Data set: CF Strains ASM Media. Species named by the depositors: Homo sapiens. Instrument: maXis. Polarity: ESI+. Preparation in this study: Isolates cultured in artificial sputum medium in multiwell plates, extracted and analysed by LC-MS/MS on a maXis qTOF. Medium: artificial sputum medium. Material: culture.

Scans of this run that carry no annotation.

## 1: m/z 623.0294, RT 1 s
#m/z	rel. int.
623.030	100.0
558.014	14.3
540.008	48.0
500.824	10.9
479.973	13.3
477.994	19.4
438.926	10.7
415.965	13.8
413.977	21.1
411.977	10.5
393.977	16.2
374.941	12.2
367.149	11.9
331.957	15.6
283.116	10.7
269.933	9.7
245.946	11.6
131.957	10.7

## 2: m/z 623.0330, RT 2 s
#m/z	rel. int.
623.033	100.0
592.739	15.7
558.017	25.5
540.004	79.2
509.716	15.0
477.987	35.7
475.994	17.0
455.982	17.0
445.938	17.3
415.965	29.0
393.972	21.0
373.960	21.7
349.975	18.5
337.693	15.4
274.940	17.5
269.940	17.5
145.011	15.2
139.091	15.4

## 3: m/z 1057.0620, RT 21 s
#m/z	rel. int.
964.938	8.2
922.011	14.2
866.293	6.5
296.136	7.3
137.066	12.0
137.047	5.0
136.062	100.0
132.063	10.3
131.118	6.8
120.084	7.4
112.895	8.4

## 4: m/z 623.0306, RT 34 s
#m/z	rel. int.
623.026	66.6
558.120	21.1
558.018	26.3
540.007	100.0
477.987	39.2
475.995	24.7
415.975	21.9
413.972	18.4
393.970	21.6
393.885	20.3
390.008	17.1
383.838	17.4
356.959	19.7
351.743	17.1
331.956	32.1
270.927	17.9
240.869	18.2
212.925	17.1

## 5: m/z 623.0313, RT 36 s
#m/z	rel. int.
623.029	100.0
558.018	20.6
541.022	11.6
540.009	49.3
500.460	10.4
477.993	13.4
475.995	25.5
462.215	10.6
455.987	16.5
415.970	14.2
413.974	9.1
393.966	21.7
391.973	16.0
331.961	14.5
290.006	12.1
248.935	10.8
186.963	9.5
175.001	11.4

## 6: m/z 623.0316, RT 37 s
#m/z	rel. int.
623.033	92.8
558.014	26.2
540.003	100.0
489.470	22.4
477.984	54.6
475.985	42.6
455.985	53.0
415.974	34.7
413.976	42.6
393.976	45.5
354.938	29.7
336.949	23.7
296.988	24.0
290.923	24.3
269.291	22.4
268.929	22.1
246.922	33.1
123.021	24.6

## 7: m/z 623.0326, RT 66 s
#m/z	rel. int.
623.027	100.0
621.443	19.8
558.014	52.2
541.013	28.6
540.005	84.6
477.983	60.5
475.995	42.0
471.829	18.1
457.989	31.6
455.994	45.9
395.969	31.3
393.967	30.0
353.957	25.6
295.729	19.0
290.004	24.2
243.933	17.9
227.921	22.0
63.922	18.7

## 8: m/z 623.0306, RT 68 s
#m/z	rel. int.
623.032	83.4
558.018	45.3
542.008	15.8
541.014	25.2
540.005	100.0
478.991	23.3
477.989	67.3
475.997	21.8
470.819	16.3
455.990	25.2
415.976	25.0
413.991	13.9
394.984	18.3
393.971	44.1
333.945	24.3
331.949	37.1
310.989	15.1
250.915	14.1

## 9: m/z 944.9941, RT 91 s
#m/z	rel. int.
944.989	100.0
784.798	43.2
783.763	33.3
758.849	30.4
754.633	75.5
745.677	40.2
730.776	45.1
725.707	27.5
696.868	38.2
600.693	38.2
596.394	40.2
576.747	26.5
520.548	32.4
429.774	52.9

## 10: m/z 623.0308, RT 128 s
#m/z	rel. int.
623.029	100.0
588.970	16.9
560.005	18.3
558.016	55.5
541.006	31.0
540.009	78.8
477.984	36.3
475.988	31.8
455.986	20.6
413.970	22.8
400.835	17.2
393.966	20.8
349.959	23.7
313.965	21.4
254.929	17.7
229.752	18.9
186.969	19.4
143.838	20.6

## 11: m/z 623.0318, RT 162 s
#m/z	rel. int.
623.034	100.0
602.057	23.2
558.010	39.0
540.004	90.5
479.994	23.2
477.987	35.3
457.985	59.6
455.989	43.7
440.981	23.5
415.976	45.6
393.965	25.4
349.956	23.2
328.951	29.8
305.110	23.9
287.952	35.7
186.963	27.6
125.992	25.4
112.050	23.9

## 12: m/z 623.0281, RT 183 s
#m/z	rel. int.
623.034	100.0
564.100	17.3
561.294	19.3
558.016	39.7
541.002	19.6
540.006	57.0
477.987	36.1
455.996	23.1
438.497	17.8
384.169	16.5
329.954	22.1
308.044	16.3
269.999	24.7
248.979	16.3
231.766	16.0
231.113	19.1
159.019	18.1
155.085	16.0

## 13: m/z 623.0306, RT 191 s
#m/z	rel. int.
623.028	71.5
558.022	40.6
540.085	21.6
540.004	100.0
477.996	56.7
476.044	32.1
455.982	46.2
393.967	23.6
300.955	27.9
288.091	22.6
267.097	21.0
254.114	21.3
244.887	20.7
189.087	22.6
189.010	20.0
132.110	24.6
101.055	19.7
99.993	21.0

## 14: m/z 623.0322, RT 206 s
#m/z	rel. int.
623.028	99.1
609.818	35.4
558.021	54.0
541.008	32.6
540.008	100.0
523.950	34.9
520.004	31.2
395.974	28.4
393.988	27.9
384.672	31.2
352.941	63.7
331.957	31.6
288.986	28.9
287.990	29.8
229.975	30.2
147.077	34.4
125.990	30.2
86.097	29.3

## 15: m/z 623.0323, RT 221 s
#m/z	rel. int.
623.034	80.6
558.023	50.3
542.016	31.0
540.008	100.0
479.002	27.1
477.984	41.2
475.995	24.6
455.989	41.9
415.978	38.0
400.055	23.2
331.956	31.3
299.240	27.1
289.960	23.2
269.960	27.8
247.932	23.6
245.133	23.9
188.009	23.6
186.079	25.7

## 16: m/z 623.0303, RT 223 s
#m/z	rel. int.
623.026	100.0
558.027	33.0
540.005	36.3
475.990	53.9
442.728	22.3
415.967	19.0
393.969	54.8
353.016	19.0
321.135	25.0
298.271	21.1
286.135	18.2
282.050	19.6
274.934	22.3
241.131	20.2
241.109	19.0
217.119	18.2
195.076	18.7
132.080	18.2

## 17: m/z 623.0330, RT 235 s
#m/z	rel. int.
623.033	100.0
558.015	44.3
540.917	21.8
540.004	61.9
479.001	23.1
477.986	54.4
475.993	45.6
455.971	39.1
415.972	30.0
395.990	21.8
393.968	33.5
371.977	23.1
331.955	25.7
292.922	21.8
290.912	22.5
273.223	22.5
269.986	25.7
247.926	35.2

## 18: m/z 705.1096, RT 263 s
#m/z	rel. int.
644.921	11.0
535.829	9.8
381.075	10.7
380.079	40.4
379.076	100.0
353.187	11.0
349.036	10.5
341.220	10.5
333.088	10.5
331.074	9.8
315.171	9.6
302.909	12.2
285.082	29.9
283.049	10.8
215.140	11.9
200.105	10.5
179.851	13.6
84.082	10.1

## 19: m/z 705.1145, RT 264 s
#m/z	rel. int.
452.045	4.1
397.087	4.2
382.077	5.8
381.074	7.3
380.077	15.6
379.076	100.0
361.062	5.4
351.139	4.1
332.078	8.2
298.875	4.4
289.148	4.2
286.085	6.5
285.088	15.6
270.052	4.2

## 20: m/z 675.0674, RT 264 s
#m/z	rel. int.
612.836	5.3
538.829	7.4
413.259	5.4
375.229	5.7
351.027	10.8
350.032	6.1
349.030	46.5
320.889	5.9
318.089	5.8
286.084	15.5
285.084	100.0
255.069	6.2
247.072	6.1
245.042	5.7
238.137	5.2
231.113	6.4
188.110	6.0
171.112	6.4

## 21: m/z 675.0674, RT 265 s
#m/z	rel. int.
563.161	7.1
442.310	7.0
373.729	7.0
371.243	7.1
365.118	6.5
352.989	6.5
349.029	25.0
321.239	8.4
319.224	7.6
319.118	6.2
317.242	7.7
286.087	22.8
285.084	100.0
284.083	6.5
273.065	6.8
266.782	6.4
207.071	7.2
171.076	9.1

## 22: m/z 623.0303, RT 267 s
#m/z	rel. int.
623.032	62.2
559.041	41.3
558.014	31.1
541.000	23.6
540.002	100.0
478.977	28.7
477.987	35.1
475.986	37.4
457.977	24.4
415.972	42.1
413.969	26.4
331.950	24.4
307.957	28.0
290.905	26.8
266.938	26.0
253.953	24.4
141.916	24.4
124.039	25.2

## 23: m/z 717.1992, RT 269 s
#m/z	rel. int.
593.858	12.4
581.258	11.3
546.074	11.6
476.921	12.6
362.118	42.2
361.115	100.0
360.013	16.3
344.851	11.8
298.824	11.3
297.238	15.8
279.096	14.6
256.124	11.1
244.091	12.2
231.061	14.1
227.903	14.1
217.119	13.1
213.154	11.8
136.069	13.7

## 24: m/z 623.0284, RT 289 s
#m/z	rel. int.
623.031	95.2
558.010	39.7
540.007	100.0
528.753	33.9
477.986	56.6
457.971	31.7
455.984	39.2
453.001	36.0
393.964	40.2
365.129	34.4
353.954	32.3
309.186	37.0
287.952	38.1
249.980	33.3
219.003	29.6
204.030	40.7
203.103	30.1
123.999	35.4

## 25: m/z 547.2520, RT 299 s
#m/z	rel. int.
547.249	100.0
485.182	6.5
467.061	7.9
409.718	6.9
408.376	6.6
404.976	9.7
396.972	6.8
301.155	6.5
295.001	6.1
266.169	6.4
263.113	6.4
200.089	7.2
193.124	8.7
166.120	9.3
140.141	7.3
137.070	8.1
135.004	8.4
133.969	6.4

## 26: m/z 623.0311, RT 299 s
#m/z	rel. int.
623.037	100.0
558.026	24.8
550.482	20.1
545.266	21.1
542.017	22.8
540.103	21.8
539.999	68.4
477.997	40.5
476.005	20.4
456.001	24.8
441.896	19.7
414.962	20.4
331.948	31.6
270.977	19.7
267.139	19.7
236.156	23.1
166.061	20.4
127.037	23.8

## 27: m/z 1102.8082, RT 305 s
#m/z	rel. int.
889.895	13.1
860.801	13.6
659.297	14.3
582.893	16.1
579.940	14.9
564.893	40.5
563.893	24.4
562.897	100.0
561.902	20.6
560.997	12.0
560.893	76.7
554.706	14.3
543.917	19.7
542.908	29.9
541.910	11.5
540.916	21.0
484.045	12.0
110.068	17.0

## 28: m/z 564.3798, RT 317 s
#m/z	rel. int.
564.380	100.0
561.275	47.2
503.609	60.9
471.195	55.2
398.748	51.7
383.215	57.5
374.964	48.3
372.931	78.2
355.193	65.5
344.895	49.4
338.165	44.8
331.129	47.2
318.146	69.0
256.159	47.2
244.958	63.2
225.917	58.6
199.148	63.2
149.044	46.0

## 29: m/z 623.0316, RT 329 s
#m/z	rel. int.
623.034	98.3
594.754	21.7
558.013	30.8
540.006	100.0
478.072	21.7
455.038	17.9
416.932	15.4
374.964	18.4
351.962	16.5
347.121	18.7
291.979	22.8
290.005	16.5
283.029	18.7
229.921	17.6
207.982	15.7
125.993	16.5
123.999	20.9
97.994	16.5

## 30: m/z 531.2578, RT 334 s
#m/z	rel. int.
531.258	100.0
529.379	5.6
528.264	7.2
503.255	6.9
495.245	5.1
459.007	7.4
394.066	5.8
346.691	6.4
340.861	6.7
299.167	5.7
284.143	6.0
249.151	6.7
244.138	7.2
216.127	5.9
193.995	6.8
180.871	6.5
173.144	7.7
130.997	7.2

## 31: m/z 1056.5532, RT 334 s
#m/z	rel. int.
694.598	9.3
570.284	12.9
560.357	8.7
549.286	19.4
548.283	100.0
521.297	15.4
520.287	26.1
510.284	9.0
509.277	13.0
481.280	10.2
450.222	12.8
449.209	27.8
410.207	12.8
385.220	13.7
350.147	9.0
286.158	13.8
159.089	8.6
136.066	11.6

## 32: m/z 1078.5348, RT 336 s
#m/z	rel. int.
1076.799	12.6
1052.219	13.5
910.236	9.7
643.009	8.1
572.270	20.4
571.273	31.3
570.268	100.0
550.282	7.8
548.287	9.1
534.335	9.6
532.259	20.2
531.254	46.0
495.385	7.8
410.205	7.5
387.234	12.5
342.183	7.8
287.110	7.8
237.150	8.7

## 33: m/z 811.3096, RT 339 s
#m/z	rel. int.
427.137	16.9
426.141	19.7
425.136	100.0
409.168	5.6

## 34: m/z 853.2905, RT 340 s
#m/z	rel. int.
807.995	23.0
580.525	11.8
535.917	10.5
530.716	10.0
481.176	11.8
479.076	11.9
470.112	9.3
467.111	12.6
465.294	11.4
463.106	12.8
428.971	9.5
410.165	41.1
409.204	15.6
409.160	100.0
405.233	11.9
404.277	11.9
355.245	9.6
296.156	11.6

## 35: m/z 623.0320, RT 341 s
#m/z	rel. int.
623.033	80.6
621.417	30.8
602.029	23.2
567.940	24.7
558.009	54.7
541.021	25.1
540.005	47.9
477.981	100.0
461.105	25.8
455.988	29.6
410.185	31.2
409.166	53.6
380.252	31.2
378.038	25.5
371.960	22.8
352.019	24.3
146.988	23.2
129.105	30.0

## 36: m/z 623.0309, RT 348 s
#m/z	rel. int.
623.033	86.8
609.294	21.8
558.020	33.3
540.012	100.0
528.099	18.9
477.996	23.4
475.996	27.9
472.140	17.9
453.183	23.7
396.152	22.4
332.954	17.9
331.960	22.4
309.956	21.8
282.276	38.8
270.976	18.9
266.282	20.2
251.170	22.8
125.990	17.6

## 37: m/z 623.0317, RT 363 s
#m/z	rel. int.
623.034	100.0
621.406	21.3
558.012	21.3
541.007	28.2
540.007	60.8
536.943	22.6
477.992	25.9
475.986	40.1
396.968	23.9
393.977	44.3
329.952	20.1
291.938	26.2
289.951	20.7
232.081	20.1
231.001	23.0
183.951	20.4
171.099	22.0
130.161	20.1

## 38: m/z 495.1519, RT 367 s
#m/z	rel. int.
447.185	9.4
439.208	13.7
438.199	19.6
437.244	13.9
437.195	100.0
436.971	11.1
388.142	8.3
365.099	8.0
318.962	11.6
303.124	9.2
280.889	13.2
259.059	11.1
233.075	11.3
187.148	14.6
175.040	14.1
154.090	17.5
123.120	15.3
123.080	9.2

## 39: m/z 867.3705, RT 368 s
#m/z	rel. int.
457.168	4.4
455.161	16.9
454.168	41.0
453.166	100.0
437.193	6.0

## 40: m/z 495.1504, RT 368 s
#m/z	rel. int.
438.193	37.1
437.193	100.0
398.074	9.9
362.044	12.5
352.124	9.2
328.919	10.1
303.121	16.3
260.999	9.0
252.147	12.1
227.000	11.4
172.037	8.9
158.058	9.0
152.024	10.5
143.117	9.9
134.098	9.0
109.101	14.1
107.086	13.0
100.081	15.7

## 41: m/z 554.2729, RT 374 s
#m/z	rel. int.
554.272	100.0
547.106	4.2
532.467	4.2
527.289	6.2
526.270	6.8
509.169	5.1
455.199	4.3
437.193	5.7
344.319	4.4
284.190	4.1
280.144	5.4
271.190	5.6
258.153	4.6
237.071	4.6
200.145	4.1
198.862	4.2
188.091	4.0
170.069	4.4

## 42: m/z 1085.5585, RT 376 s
#m/z	rel. int.
1067.973	11.5
1046.990	8.5
959.211	8.5
783.107	13.0
775.045	9.0
730.986	10.9
563.477	8.3
558.477	8.9
556.275	12.4
555.282	24.3
555.109	10.2
554.374	9.6
554.328	23.5
554.275	100.0
537.496	9.0
486.291	9.2
419.925	10.2
409.103	9.4

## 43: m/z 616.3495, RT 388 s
#m/z	rel. int.
592.256	20.6
554.286	20.3
409.075	23.4
364.222	25.4
354.215	27.5
326.219	46.7
286.989	23.4
227.153	40.2
210.124	34.0
199.141	28.9
198.128	100.0
192.977	21.3
185.121	26.1
184.111	50.5
181.093	22.3
172.144	21.7
144.160	22.3
130.064	32.6

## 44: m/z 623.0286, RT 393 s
#m/z	rel. int.
623.033	100.0
613.914	23.2
551.131	21.4
540.006	74.2
485.327	23.2
477.986	31.8
455.986	31.8
415.969	20.6
413.974	28.1
394.027	19.8
393.973	20.2
373.974	21.4
299.157	23.2
289.023	23.2
283.022	24.3
269.931	19.5
204.969	22.1
116.022	24.3

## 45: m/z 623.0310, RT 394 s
#m/z	rel. int.
623.029	100.0
602.031	23.9
558.022	60.8
541.005	27.5
540.003	64.9
478.981	43.2
477.993	63.1
474.099	27.5
456.002	24.8
420.374	24.8
415.964	39.7
395.974	32.0
393.971	72.6
366.840	26.6
331.939	24.3
274.934	27.0
269.937	24.8
125.991	27.9

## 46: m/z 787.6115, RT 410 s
#m/z	rel. int.
787.604	14.1
697.057	11.8
683.016	11.4
606.536	14.5
600.528	13.8
600.167	10.5
523.027	10.5
514.683	12.1
467.766	10.9
371.320	12.7
240.277	12.1
239.107	10.7
220.126	10.0
185.077	24.1
184.074	100.0
146.983	10.0
90.905	11.6
55.965	14.7

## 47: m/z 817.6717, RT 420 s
#m/z	rel. int.
743.052	10.9
712.221	11.6
691.698	12.0
675.622	11.3
671.593	9.7
668.984	9.5
579.156	9.9
575.273	10.5
401.153	9.2
373.107	9.2
371.155	9.7
342.897	12.4
251.933	10.9
243.148	12.6
191.153	15.1
185.072	11.1
184.074	100.0
164.011	10.7

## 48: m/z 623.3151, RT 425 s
#m/z	rel. int.
623.316	100.0
540.004	59.8
477.988	56.0
470.552	32.6
455.963	36.4
443.251	46.2
393.254	32.6
387.097	33.1
357.052	31.5
342.310	35.9
341.305	83.7
331.959	45.6
292.953	38.0
283.018	98.4
265.265	32.6
265.009	79.9
146.186	33.1
133.083	34.2

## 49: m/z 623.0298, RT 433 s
#m/z	rel. int.
623.027	100.0
602.024	44.1
570.293	29.4
541.010	40.2
540.003	71.1
506.213	28.9
494.010	35.8
477.987	40.7
444.302	28.9
436.734	30.4
397.376	33.3
393.973	42.6
384.166	30.9
340.362	27.9
283.016	30.9
246.922	35.3
176.992	30.4
153.112	29.9

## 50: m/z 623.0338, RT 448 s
#m/z	rel. int.
623.036	51.9
604.108	33.7
595.496	33.2
558.019	36.9
541.012	27.3
540.005	64.7
520.009	31.0
477.988	100.0
457.992	29.4
436.979	30.5
393.969	38.0
330.659	35.3
292.918	46.5
287.956	31.0
268.916	30.5
191.104	29.9
143.067	31.0
131.957	34.2

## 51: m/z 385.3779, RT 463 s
#m/z	rel. int.
356.213	6.5
337.354	5.1
325.329	39.1
324.811	4.7
324.326	100.0
324.288	6.7
324.138	6.1
282.267	4.8
267.269	6.2
259.053	5.2
147.970	6.5
139.107	5.1
136.057	4.8
135.000	5.6
133.066	8.9
95.083	5.2
81.068	6.3
78.953	6.8

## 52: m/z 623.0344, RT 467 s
#m/z	rel. int.
623.032	100.0
621.452	18.1
620.444	28.0
619.436	16.7
586.571	18.1
540.004	30.8
488.099	18.1
483.385	20.6
441.291	19.5
438.427	16.0
404.909	19.5
352.307	19.1
287.201	16.3
218.930	22.3
202.101	16.3
117.090	22.0
113.058	25.5
95.087	20.6

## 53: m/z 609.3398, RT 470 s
#m/z	rel. int.
609.340	100.0
592.837	4.5
574.687	4.5
425.389	3.5
424.393	3.5
351.252	3.5
351.196	3.4
333.219	4.7
331.255	4.5
316.160	5.1
308.851	4.5
283.287	3.9
265.258	5.0
264.275	3.6
238.825	4.0
196.863	6.2
164.926	3.6
158.926	4.5

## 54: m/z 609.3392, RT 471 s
#m/z	rel. int.
609.341	100.0
607.318	19.0
563.312	5.9
553.635	6.2
540.801	7.6
531.275	7.6
478.916	7.2
468.382	7.0
337.201	6.1
313.047	7.2
309.215	9.6
306.766	7.2
263.168	7.2
208.123	10.8
199.179	5.9
184.077	16.3
164.931	8.2
109.099	8.1

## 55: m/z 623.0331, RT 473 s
#m/z	rel. int.
623.032	100.0
602.024	29.8
571.342	30.7
559.060	33.2
558.014	36.6
540.003	77.1
523.300	30.7
498.017	34.6
475.990	47.8
457.983	30.7
455.990	31.2
413.979	31.2
411.983	35.1
393.968	42.9
273.243	36.1
249.107	29.8
184.072	41.9
125.989	31.7

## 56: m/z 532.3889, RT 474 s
#m/z	rel. int.
532.393	100.0
530.537	26.6
524.333	26.2
497.361	24.8
414.319	20.6
377.262	32.1
360.257	25.2
352.396	19.7
350.295	25.2
348.964	17.9
345.021	27.5
307.281	21.1
267.195	25.2
247.110	17.9
233.178	26.2
219.949	23.4
175.133	51.9
169.020	25.7

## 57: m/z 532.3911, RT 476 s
#m/z	rel. int.
532.391	100.0
529.315	36.5
524.420	20.3
476.131	15.9
441.220	15.2
412.932	15.2
393.297	20.0
369.341	18.4
358.369	16.5
356.081	15.9
306.995	14.3
254.825	15.9
243.250	21.6
227.111	21.0
222.883	18.4
216.186	23.2
171.120	15.2
136.053	14.9

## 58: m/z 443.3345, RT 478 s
#m/z	rel. int.
443.333	100.0
424.332	5.3
342.331	5.5
340.168	7.5
311.894	4.9
310.271	6.9
279.997	5.5
275.188	8.9
272.842	6.6
247.251	4.7
237.913	5.0
226.076	7.3
202.082	6.3
164.987	5.5
155.011	5.3
95.109	9.5
89.063	7.8
80.946	8.3

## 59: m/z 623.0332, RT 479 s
#m/z	rel. int.
623.027	40.7
621.459	58.1
620.438	59.3
619.456	40.1
558.015	47.1
540.012	100.0
477.982	48.2
455.985	47.1
447.354	34.3
433.980	39.5
415.971	34.3
393.963	43.0
270.320	36.6
250.909	40.7
237.101	37.2
213.107	38.4
210.919	38.9
184.075	47.1

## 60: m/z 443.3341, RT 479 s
#m/z	rel. int.
443.333	100.0
396.671	6.6
368.331	5.8
347.176	7.0
342.853	5.4
342.327	5.3
341.224	5.2
322.133	6.6
301.144	6.8
284.264	6.8
261.135	7.4
237.732	5.2
184.091	7.0
171.081	6.3
160.978	6.1
145.047	5.8
106.080	8.3
101.021	4.9

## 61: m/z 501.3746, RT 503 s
#m/z	rel. int.
501.377	100.0
431.243	9.7
403.231	11.4
375.249	10.3
370.165	11.4
332.273	10.5
233.145	9.9
227.057	10.8
215.141	12.1
213.119	12.1
191.104	10.5
173.123	10.5
165.023	10.5
162.047	10.5
149.938	11.0
136.051	47.9
124.110	12.1
123.094	10.1

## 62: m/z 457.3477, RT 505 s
#m/z	rel. int.
457.349	100.0
440.331	7.0
438.338	7.6
402.313	7.0
392.336	13.4
383.351	7.5
314.195	6.9
298.257	8.3
266.286	8.3
261.134	8.1
211.104	12.6
210.164	10.8
188.072	7.2
161.129	7.5
157.088	12.3
144.077	7.5
133.990	7.2
91.057	11.4

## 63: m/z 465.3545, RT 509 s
#m/z	rel. int.
465.358	60.8
442.089	11.1
426.682	10.5
368.354	87.6
368.243	15.8
366.338	10.3
353.229	9.9
328.323	34.1
321.271	12.0
311.292	100.0
310.303	10.3
253.032	11.8
181.083	10.1
171.146	11.8
159.022	10.3
135.118	13.5
103.094	15.4
102.091	24.8

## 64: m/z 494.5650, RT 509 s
#m/z	rel. int.
494.561	100.0
489.307	6.5
452.278	4.2
450.892	6.1
441.216	7.1
409.103	9.1
377.046	4.1
363.161	7.5
341.191	5.5
340.322	4.8
321.214	4.6
307.107	13.3
271.318	4.3
270.317	4.8
242.284	7.1
195.168	6.5
194.075	5.8
149.129	4.5

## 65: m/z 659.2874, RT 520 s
#m/z	rel. int.
659.285	100.0
656.310	11.1
639.313	12.4
616.464	12.8
588.802	11.7
582.246	17.2
525.185	12.8
393.077	10.2
377.308	10.0
325.223	12.8
311.280	10.2
303.104	10.9
266.269	10.0
264.265	11.7
232.114	10.0
196.991	11.5
119.084	15.4
88.108	12.8

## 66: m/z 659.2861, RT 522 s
#m/z	rel. int.
659.289	100.0
657.523	10.0
607.377	10.0
584.270	12.1
583.232	10.8
515.008	11.5
495.261	10.4
477.208	10.8
441.299	13.2
312.302	9.7
311.296	10.6
282.274	14.9
270.807	12.3
270.312	10.8
197.050	15.1
186.073	12.3
136.062	11.3
135.005	13.2

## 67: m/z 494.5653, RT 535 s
#m/z	rel. int.
494.564	100.0
491.388	4.9
455.335	4.5
433.711	4.5
412.718	4.6
379.338	5.9
371.228	5.3
283.256	10.1
271.322	5.8
270.274	5.9
260.155	4.9
256.261	4.5
242.253	5.6
199.889	5.4
192.103	6.4
184.069	4.4
177.122	5.8
157.087	4.5

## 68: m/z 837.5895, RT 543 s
#m/z	rel. int.
837.590	70.0
835.815	10.9
834.586	10.7
782.570	16.7
781.631	11.0
780.633	14.4
778.612	15.5
654.616	14.1
597.234	10.7
579.529	16.3
496.303	18.9
342.334	13.1
187.086	12.0
186.077	18.2
185.078	40.5
184.075	100.0
146.983	11.0
86.094	12.7

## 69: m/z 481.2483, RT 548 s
#m/z	rel. int.
481.247	100.0
479.303	11.0
425.180	9.8
379.330	10.2
282.312	12.8
275.081	9.4
274.740	14.2
254.799	10.6
254.280	12.8
238.278	11.6
226.252	11.2
220.040	10.4
201.080	12.4
188.942	9.8
138.134	10.2
125.091	13.0
123.043	9.8
117.998	9.2

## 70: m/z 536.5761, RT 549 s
#m/z	rel. int.
536.576	100.0
519.284	9.8
502.900	10.0
420.316	12.4
399.229	11.0
397.366	41.7
365.114	11.8
341.360	9.8
284.292	34.4
282.280	35.2
270.308	11.4
264.264	12.6
263.087	9.4
244.116	14.5
205.020	11.8
143.076	11.2
140.141	9.6
140.073	11.2

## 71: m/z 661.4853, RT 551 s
#m/z	rel. int.
661.489	100.0
654.616	6.7
529.307	6.1
523.369	7.0
520.514	6.3
519.402	5.9
409.313	6.4
381.288	7.0
348.274	7.0
313.170	5.9
303.090	7.3
301.145	9.6
281.129	5.9
264.267	9.2
252.270	6.0
240.148	6.9
115.077	9.9
107.088	6.5

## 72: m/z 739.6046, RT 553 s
#m/z	rel. int.
736.608	9.5
735.566	14.1
697.488	10.5
385.234	12.6
383.303	21.3
382.303	66.4
381.297	100.0
379.942	10.8
344.880	9.6
216.119	10.2
186.077	25.7
185.074	26.9
184.073	85.8
184.032	12.4
164.990	9.5
164.005	8.6
145.829	9.6
125.018	9.9

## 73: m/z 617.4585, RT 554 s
#m/z	rel. int.
617.458	100.0
615.575	18.9
562.548	7.9
540.046	9.7
540.007	11.0
433.227	8.0
422.377	8.2
415.246	8.9
412.379	8.4
360.057	10.2
330.286	10.4
275.033	9.7
266.743	7.9
258.282	9.9
256.263	15.2
234.120	8.2
191.140	8.0
184.069	7.7

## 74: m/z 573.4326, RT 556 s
#m/z	rel. int.
573.432	100.0
571.396	10.0
532.375	8.7
532.251	8.9
499.322	10.6
403.382	11.7
388.326	8.9
378.328	7.8
366.277	11.5
361.148	11.3
328.303	8.2
297.904	10.0
280.227	10.8
242.296	8.2
215.024	12.6
203.131	11.3
184.072	8.2
137.061	13.7
